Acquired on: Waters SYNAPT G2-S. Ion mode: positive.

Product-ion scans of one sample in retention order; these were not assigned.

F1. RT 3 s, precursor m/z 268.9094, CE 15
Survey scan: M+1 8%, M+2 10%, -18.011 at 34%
(102.894, 65%);(124.976, 47%);(148.148, 42%);(170.018, 58%);(170.869, 46%);(192.870, 50%);(194.904, 53%);(205.879, 70%);(210.874, 41%);(210.878, 100%);(210.885, 49%);(227.880, 59%);(228.893, 69%);(263.286, 85%)

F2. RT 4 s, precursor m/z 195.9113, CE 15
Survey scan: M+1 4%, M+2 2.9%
(112.954, 29%);(120.955, 100%);(121.953, 29%);(133.915, 29%);(138.949, 27%);(138.963, 94%);(144.887, 28%);(146.050, 42%);(149.988, 28%);(156.960, 31%);(156.965, 38%);(156.970, 33%);(163.139, 28%);(167.919, 29%)

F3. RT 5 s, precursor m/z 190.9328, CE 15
(102.971, 15%);(107.049, 100%);(132.905, 85%);(134.903, 15%);(148.908, 15%);(150.915, 38%);(172.860, 25%);(173.930, 43%)

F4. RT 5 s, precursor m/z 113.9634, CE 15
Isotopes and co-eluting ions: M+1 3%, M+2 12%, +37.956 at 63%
(72.937, 100%)

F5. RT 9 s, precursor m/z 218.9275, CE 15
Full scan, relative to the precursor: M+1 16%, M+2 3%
(65.037, 44%);(104.060, 56%);(133.907, 48%);(138.961, 46%);(149.906, 66%);(149.926, 37%);(150.912, 56%);(151.924, 100%);(153.923, 37%);(178.904, 39%);(187.122, 54%);(214.026, 83%)

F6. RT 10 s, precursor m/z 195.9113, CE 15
(72.942, 58%);(74.097, 50%);(82.988, 100%);(84.113, 67%);(96.865, 90%);(100.076, 96%);(119.944, 77%);(120.952, 58%);(133.915, 56%);(138.965, 90%);(139.861, 62%);(141.108, 58%);(141.129, 77%);(153.163, 52%)

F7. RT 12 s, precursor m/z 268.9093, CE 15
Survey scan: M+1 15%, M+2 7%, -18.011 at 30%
(124.085, 24%);(151.902, 26%);(155.856, 40%);(155.860, 75%);(167.916, 49%);(167.936, 21%);(180.867, 20%);(189.032, 40%);(191.930, 22%);(198.930, 100%);(210.874, 82%);(210.881, 39%);(211.883, 29%);(239.939, 35%)

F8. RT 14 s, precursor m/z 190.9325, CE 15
(72.938, 49%);(107.049, 22%);(112.966, 51%);(113.952, 21%);(132.902, 100%);(132.908, 21%);(135.042, 76%);(150.918, 39%);(151.918, 26%);(152.903, 48%);(168.920, 28%);(168.929, 30%);(173.083, 24%)

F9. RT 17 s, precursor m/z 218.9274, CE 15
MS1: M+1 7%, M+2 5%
(55.933, 64%);(96.999, 47%);(111.892, 61%);(116.949, 42%);(133.915, 53%);(136.023, 100%);(149.904, 42%);(149.918, 72%);(150.913, 69%);(162.952, 42%);(168.922, 42%);(178.909, 42%);(214.830, 55%)

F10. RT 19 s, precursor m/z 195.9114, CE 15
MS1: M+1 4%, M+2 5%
(53.017, 18%);(68.970, 13%);(70.030, 15%);(112.135, 30%);(120.952, 29%);(134.923, 29%);(138.947, 19%);(138.952, 100%);(138.964, 29%);(156.888, 21%);(158.969, 21%);(164.916, 24%);(174.857, 25%)

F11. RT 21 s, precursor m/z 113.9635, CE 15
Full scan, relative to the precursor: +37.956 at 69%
(52.220, 31%);(93.370, 100%)

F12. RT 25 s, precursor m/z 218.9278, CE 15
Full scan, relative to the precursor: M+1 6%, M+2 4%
(111.892, 26%);(113.909, 11%);(132.904, 51%);(133.908, 22%);(133.914, 48%);(134.920, 14%);(143.073, 32%);(148.918, 11%);(150.915, 100%);(151.922, 81%);(176.932, 14%);(180.990, 23%);(203.088, 17%);(209.877, 11%)

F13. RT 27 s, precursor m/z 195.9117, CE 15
(94.967, 96%);(103.062, 54%);(107.007, 58%);(121.952, 50%);(138.962, 59%);(144.136, 85%);(151.079, 100%);(152.820, 80%);(156.889, 52%);(156.976, 52%);(159.188, 83%);(159.204, 70%);(161.181, 78%);(164.165, 74%)

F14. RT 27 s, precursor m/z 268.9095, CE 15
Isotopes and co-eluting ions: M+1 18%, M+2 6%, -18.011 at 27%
(72.937, 48%);(132.903, 59%);(149.907, 100%);(151.924, 59%);(152.064, 53%);(155.863, 95%);(166.935, 51%);(170.977, 63%);(194.906, 56%);(209.874, 66%);(210.876, 50%);(210.882, 78%);(217.884, 60%);(231.883, 52%)

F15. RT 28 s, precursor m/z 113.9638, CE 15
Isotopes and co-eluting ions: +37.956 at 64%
(88.493, 100%)

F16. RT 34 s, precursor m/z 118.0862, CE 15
(90.575, 100%);(118.087, 63%)

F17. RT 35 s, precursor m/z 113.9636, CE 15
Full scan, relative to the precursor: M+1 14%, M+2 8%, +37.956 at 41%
(50.445, 100%);(50.993, 56%);(55.873, 82%);(64.166, 64%);(65.421, 49%);(69.032, 93%);(72.376, 62%);(76.050, 53%);(76.318, 31%);(77.515, 49%);(80.774, 73%);(88.764, 71%);(98.508, 69%);(110.816, 71%)

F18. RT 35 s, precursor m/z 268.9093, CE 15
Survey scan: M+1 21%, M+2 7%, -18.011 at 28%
(121.091, 36%);(132.901, 28%);(152.906, 28%);(155.858, 30%);(166.934, 26%);(171.863, 23%);(174.089, 39%);(187.931, 32%);(198.872, 27%);(200.938, 36%);(208.927, 32%);(210.880, 100%);(245.900, 39%);(260.847, 50%)

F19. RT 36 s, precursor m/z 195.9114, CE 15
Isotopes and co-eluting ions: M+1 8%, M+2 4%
(68.931, 33%);(78.999, 39%);(80.056, 78%);(96.020, 85%);(113.964, 30%);(117.103, 28%);(124.896, 59%);(138.952, 28%);(159.959, 100%);(160.924, 94%);(184.115, 61%)

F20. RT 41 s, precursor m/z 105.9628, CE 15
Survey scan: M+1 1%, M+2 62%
(70.600, 100%)

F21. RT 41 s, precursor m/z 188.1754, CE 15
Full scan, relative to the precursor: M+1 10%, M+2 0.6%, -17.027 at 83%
(84.081, 96%);(130.081, 78%);(144.136, 65%);(173.081, 100%)

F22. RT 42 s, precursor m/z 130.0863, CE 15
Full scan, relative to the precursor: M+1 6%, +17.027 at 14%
(86.060, 51%);(96.080, 100%);(114.094, 51%);(130.085, 25%)

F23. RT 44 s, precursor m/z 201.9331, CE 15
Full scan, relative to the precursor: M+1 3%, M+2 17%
(56.965, 62%);(88.087, 31%);(99.025, 36%);(116.074, 96%);(119.061, 53%);(126.974, 62%);(130.085, 100%);(143.042, 89%);(158.084, 49%);(158.123, 42%);(158.129, 53%);(184.101, 47%)

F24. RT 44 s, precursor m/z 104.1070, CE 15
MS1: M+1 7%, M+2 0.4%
(85.690, 43%);(104.107, 100%)

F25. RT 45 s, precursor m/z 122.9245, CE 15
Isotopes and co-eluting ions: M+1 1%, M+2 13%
(110.062, 100%)

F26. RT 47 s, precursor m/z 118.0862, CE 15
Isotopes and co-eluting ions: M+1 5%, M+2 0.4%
(51.074, 2%);(51.936, 2%);(54.079, 1%);(57.047, 2%);(61.954, 2%);(69.029, 2%);(73.964, 2%);(78.978, 2%);(79.087, 2%);(79.924, 4%);(95.020, 2%);(106.025, 2%);(107.120, 2%);(118.086, 100%)

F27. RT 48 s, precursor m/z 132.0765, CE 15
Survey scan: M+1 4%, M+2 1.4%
(90.053, 97%);(132.078, 100%)

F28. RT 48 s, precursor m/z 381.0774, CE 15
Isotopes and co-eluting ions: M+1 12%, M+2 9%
(109.028, 18%);(152.080, 18%);(163.968, 100%);(164.123, 17%);(173.044, 14%);(196.930, 24%);(198.969, 15%);(203.053, 59%);(220.969, 15%);(223.998, 22%);(233.895, 28%);(253.081, 20%);(351.043, 18%);(365.114, 20%)

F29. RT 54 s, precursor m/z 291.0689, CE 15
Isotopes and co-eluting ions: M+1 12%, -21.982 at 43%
(85.065, 3%);(159.028, 100%);(160.028, 4%);(230.136, 9%)

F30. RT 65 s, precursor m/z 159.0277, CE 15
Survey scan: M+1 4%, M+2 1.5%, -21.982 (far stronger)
(71.929, 41%);(72.937, 67%);(85.030, 96%);(98.095, 44%);(98.975, 57%);(102.055, 100%);(102.090, 52%);(104.878, 63%);(110.071, 39%);(119.084, 44%);(131.052, 61%);(135.005, 30%)

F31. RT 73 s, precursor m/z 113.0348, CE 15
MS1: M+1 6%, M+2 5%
(96.008, 100%);(113.036, 28%)

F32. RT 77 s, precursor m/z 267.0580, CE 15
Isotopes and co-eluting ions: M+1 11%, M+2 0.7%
(92.023, 20%);(100.957, 21%);(132.904, 32%);(137.052, 21%);(147.011, 21%);(149.986, 29%);(150.916, 20%);(159.926, 26%);(167.916, 100%);(168.924, 31%);(192.873, 57%);(207.075, 19%);(219.118, 23%);(226.928, 20%)

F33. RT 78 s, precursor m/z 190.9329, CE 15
(72.938, 37%);(82.072, 44%);(116.932, 33%);(128.901, 27%);(133.081, 29%);(134.941, 56%);(135.042, 29%);(136.061, 100%);(136.940, 37%);(137.067, 30%);(150.971, 38%)

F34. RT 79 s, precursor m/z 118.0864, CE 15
(77.041, 100%);(80.049, 36%);(91.055, 45%);(118.085, 50%)

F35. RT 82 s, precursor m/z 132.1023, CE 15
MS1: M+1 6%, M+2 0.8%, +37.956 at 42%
(115.056, 34%);(116.049, 57%);(116.917, 59%);(117.059, 100%)

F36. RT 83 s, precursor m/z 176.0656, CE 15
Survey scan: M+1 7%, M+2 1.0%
(64.054, 96%);(70.966, 59%);(72.938, 75%);(96.964, 54%);(127.050, 82%);(133.030, 100%);(135.016, 71%);(136.023, 82%);(163.033, 68%)

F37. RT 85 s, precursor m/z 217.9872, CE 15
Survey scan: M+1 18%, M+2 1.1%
(69.951, 32%);(72.937, 56%);(85.030, 55%);(113.939, 100%);(114.947, 40%);(116.013, 28%);(136.968, 48%);(143.076, 25%);(168.071, 23%);(176.072, 56%);(176.978, 35%);(177.927, 33%);(179.942, 27%);(187.126, 34%)

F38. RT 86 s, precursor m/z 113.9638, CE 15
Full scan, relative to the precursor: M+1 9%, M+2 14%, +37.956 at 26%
(68.371, 100%)

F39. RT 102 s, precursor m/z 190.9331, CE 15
(77.036, 48%);(87.952, 23%);(107.905, 29%);(122.970, 51%);(123.890, 29%);(132.902, 22%);(134.092, 45%);(135.046, 64%);(136.934, 32%);(140.896, 100%);(150.917, 46%);(151.950, 30%);(172.018, 25%);(174.819, 30%)

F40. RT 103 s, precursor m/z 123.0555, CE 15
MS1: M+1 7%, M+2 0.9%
(80.049, 27%);(81.055, 18%);(123.055, 100%)

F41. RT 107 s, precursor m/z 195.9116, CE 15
(85.945, 97%);(91.055, 43%);(113.937, 57%);(116.960, 68%);(118.972, 57%);(135.092, 81%);(136.048, 100%);(139.059, 46%);(140.956, 62%);(150.935, 81%);(153.068, 62%);(158.074, 57%);(170.096, 54%);(177.093, 41%)

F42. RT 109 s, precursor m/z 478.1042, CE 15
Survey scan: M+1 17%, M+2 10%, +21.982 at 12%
(115.052, 3%);(147.021, 6%);(151.985, 4%);(183.111, 6%);(184.096, 13%);(213.125, 4%);(259.111, 6%);(293.100, 5%);(380.129, 100%);(381.132, 15%);(382.125, 7%);(478.099, 7%)

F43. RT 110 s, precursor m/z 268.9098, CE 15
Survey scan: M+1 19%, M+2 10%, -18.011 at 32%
(101.005, 12%);(113.976, 27%);(124.075, 24%);(136.061, 100%);(136.066, 33%);(143.953, 12%);(146.062, 22%);(154.055, 18%);(177.928, 13%);(178.935, 21%);(184.881, 14%);(210.882, 31%);(236.892, 19%);(251.027, 16%)

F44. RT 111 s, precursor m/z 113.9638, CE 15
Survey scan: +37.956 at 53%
(64.030, 100%);(91.054, 32%)

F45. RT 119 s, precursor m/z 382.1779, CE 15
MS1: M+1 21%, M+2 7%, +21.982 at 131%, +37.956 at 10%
(126.024, 22%);(169.076, 4%);(170.073, 6%);(185.099, 100%);(186.102, 7%);(188.056, 4%);(189.052, 4%);(192.055, 4%);(196.055, 4%);(218.082, 4%);(234.060, 4%);(316.789, 6%);(316.799, 5%);(338.191, 6%)

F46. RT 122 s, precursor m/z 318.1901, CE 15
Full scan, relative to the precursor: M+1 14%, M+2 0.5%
(56.964, 70%);(80.050, 83%);(103.953, 67%);(122.035, 100%);(126.972, 70%);(145.012, 83%);(152.985, 70%);(156.985, 89%);(169.097, 68%);(178.125, 71%);(229.900, 71%);(233.053, 68%);(255.874, 68%);(276.208, 79%)

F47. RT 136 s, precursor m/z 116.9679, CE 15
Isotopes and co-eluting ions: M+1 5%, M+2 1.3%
(57.138, 22%);(62.782, 16%);(77.042, 40%);(81.262, 100%);(84.747, 16%);(95.068, 31%);(103.056, 29%)

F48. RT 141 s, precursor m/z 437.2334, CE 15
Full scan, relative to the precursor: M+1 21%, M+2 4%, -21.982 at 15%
(437.233, 100%)

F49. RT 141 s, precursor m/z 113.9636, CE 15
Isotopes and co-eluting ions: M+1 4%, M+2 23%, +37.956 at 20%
(100.745, 100%)

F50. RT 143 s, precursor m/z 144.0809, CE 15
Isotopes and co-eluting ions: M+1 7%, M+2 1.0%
(89.037, 30%);(104.955, 59%);(115.055, 100%);(116.061, 50%);(120.045, 37%);(144.084, 62%)

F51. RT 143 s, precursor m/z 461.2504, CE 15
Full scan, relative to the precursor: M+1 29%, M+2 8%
(70.063, 79%);(73.912, 62%);(125.072, 49%);(126.043, 74%);(130.098, 55%);(147.949, 47%);(175.124, 100%);(178.902, 48%);(197.127, 47%);(268.049, 48%);(324.089, 55%);(337.059, 52%);(374.148, 65%);(442.074, 51%)

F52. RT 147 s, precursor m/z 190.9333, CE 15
(72.981, 31%);(102.021, 100%);(105.961, 22%);(113.029, 49%);(135.043, 26%);(135.078, 44%);(147.079, 21%);(150.913, 30%);(152.188, 23%);(162.094, 27%);(165.062, 63%);(175.135, 43%);(177.021, 23%);(189.114, 49%)

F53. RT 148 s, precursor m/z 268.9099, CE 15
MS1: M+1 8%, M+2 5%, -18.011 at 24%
(77.039, 59%);(95.085, 100%);(107.084, 74%);(119.086, 95%);(123.120, 81%);(132.088, 64%);(133.101, 90%);(145.103, 84%);(147.117, 55%);(161.099, 58%);(179.110, 56%);(181.097, 55%);(193.076, 54%);(211.087, 50%)

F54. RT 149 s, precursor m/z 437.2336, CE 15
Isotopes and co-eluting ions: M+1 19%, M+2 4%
(437.234, 100%)

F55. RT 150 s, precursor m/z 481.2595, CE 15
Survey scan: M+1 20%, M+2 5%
(444.146, 1%);(481.259, 100%)

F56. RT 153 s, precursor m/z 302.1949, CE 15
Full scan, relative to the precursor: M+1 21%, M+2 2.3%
(81.071, 98%);(94.943, 48%);(99.080, 89%);(128.873, 52%);(145.895, 48%);(150.057, 65%);(209.866, 95%);(209.875, 86%);(210.871, 71%);(224.742, 69%);(263.910, 58%);(286.830, 66%);(295.236, 49%);(302.191, 100%)

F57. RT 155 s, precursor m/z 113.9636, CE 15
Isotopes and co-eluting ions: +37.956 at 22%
(82.574, 55%);(106.317, 100%)

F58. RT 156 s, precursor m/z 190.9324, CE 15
(77.037, 100%);(88.954, 46%);(102.917, 60%);(103.053, 44%);(107.961, 62%);(110.976, 63%);(112.955, 44%);(117.056, 56%);(132.083, 74%);(132.903, 53%);(134.897, 86%);(135.043, 51%);(146.895, 56%);(165.068, 70%)

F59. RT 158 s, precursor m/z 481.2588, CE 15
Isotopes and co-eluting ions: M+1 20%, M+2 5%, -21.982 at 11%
(481.259, 100%)

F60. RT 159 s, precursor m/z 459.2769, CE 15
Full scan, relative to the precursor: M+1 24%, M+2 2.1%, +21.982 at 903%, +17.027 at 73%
(93.069, 54%);(110.071, 67%);(165.091, 65%);(171.077, 72%);(180.136, 52%);(201.112, 58%);(225.088, 55%);(226.093, 59%);(236.067, 66%);(277.055, 47%);(298.768, 52%);(363.838, 48%);(419.196, 100%);(423.197, 62%)
